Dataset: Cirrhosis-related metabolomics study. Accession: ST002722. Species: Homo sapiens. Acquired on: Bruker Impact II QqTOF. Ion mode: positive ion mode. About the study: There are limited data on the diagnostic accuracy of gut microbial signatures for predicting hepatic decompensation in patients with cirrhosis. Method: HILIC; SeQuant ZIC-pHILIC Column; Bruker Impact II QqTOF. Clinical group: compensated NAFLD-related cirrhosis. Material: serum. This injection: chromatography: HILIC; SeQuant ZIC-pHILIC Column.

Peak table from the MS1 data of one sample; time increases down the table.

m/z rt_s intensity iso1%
952.012 1049 2.0e3 75
843.355 1049 1.7e3 -
947.687 1049 1.7e3 89
843.689 1049 1.1e3 -
283.014 1049 9.8e2 -
515.179 1049 8.9e2 -
980.357 1049 8.5e2 -
788.353 1049 8.4e2 76
921.024 1049 8.1e2 -
529.025 1049 7.3e2 -
811.348 1049 6.9e2 -
871.356 1049 6.4e2 -
549.001 1049 6.2e2 -
190.003 1049 5.5e2 -
625.984 1049 5.5e2 -
995.010 1049 5.5e2 -
679.202 1049 4.9e2 -
433.279 1049 4.3e2 -
952.360 1052 2.5e3 -
925.359 1052 2.1e3 -
897.692 1052 2.1e3 93
975.025 1052 1.7e3 -
870.690 1052 1.6e3 80
584.997 1052 1.4e3 -
815.685 1052 1.4e3 89
1002.358 1052 1.3e3 106
830.997 1052 1.1e3 -
811.013 1052 1.0e3 -
975.688 1052 8.6e2 -
866.352 1052 7.6e2 -
943.011 1052 7.5e2 -
515.309 1052 6.6e2 -
913.005 1052 6.4e2 -
783.682 1052 5.1e2 -
843.232 1052 5.0e2 -
419.993 1055 2.3e3 31
837.014 1055 2.3e3 -
979.695 1055 2.3e3 101
556.012 1055 2.2e3 -
925.693 1055 1.2e3 -
838.686 1055 1.2e3 -
870.698 1055 1.1e3 -
165.015 1055 9.4e2 -
104.954 1055 9.0e2 -
837.520 1055 8.8e2 -
543.985 1055 8.3e2 -
163.035 1055 7.8e2 -
447.022 1055 7.6e2 -
846.024 1055 6.6e2 -
997.673 1055 6.5e2 -
948.690 1055 5.0e2 -
980.693 1055 4.7e2 -
186.978 1058 2.4e3 -
870.357 1058 2.2e3 -
952.697 1058 1.7e3 -
975.360 1058 1.3e3 -
749.002 1058 1.2e3 -
269.123 1058 1.2e3 -
707.989 1058 7.2e2 -
1003.022 1058 7.0e2 -
146.020 1058 5.9e2 -
1001.526 1058 5.8e2 -
833.679 1058 4.7e2 -
631.507 1061 2.0e3 41
912.014 1061 1.6e3 -
893.354 1061 1.4e3 -
866.021 1061 1.2e3 -
433.162 1061 6.4e2 -
953.371 1061 4.8e2 -
104.981 1064 2.2e3 -
838.351 1064 1.1e3 -
993.515 1064 1.0e3 166
916.010 1064 8.8e2 -
943.357 1064 7.2e2 -
861.345 1064 6.9e2 -
256.989 1064 6.1e2 -
262.981 1064 4.9e2 -
870.509 1066 1.4e3 -
816.010 1066 7.1e2 -
705.999 1069 2.4e3 -
953.012 1069 7.9e2 -
83.047 1069 6.6e2 -
244.954 1069 5.2e2 -
919.003 1072 9.7e2 -
590.999 1072 7.2e2 -
892.006 1075 1.1e3 -
739.994 1075 8.8e2 -
796.498 1075 5.7e2 -
769.004 1078 2.2e3 -
646.001 1078 1.8e3 -
810.008 1078 1.8e3 -
795.992 1078 1.5e3 -
687.003 1078 1.4e3 -
851.006 1078 1.3e3 -
754.997 1078 1.2e3 -
728.508 1078 9.2e2 -
803.502 1078 8.3e2 -
228.984 1078 7.1e2 -
871.005 1078 6.7e2 -
698.995 1078 6.3e2 -
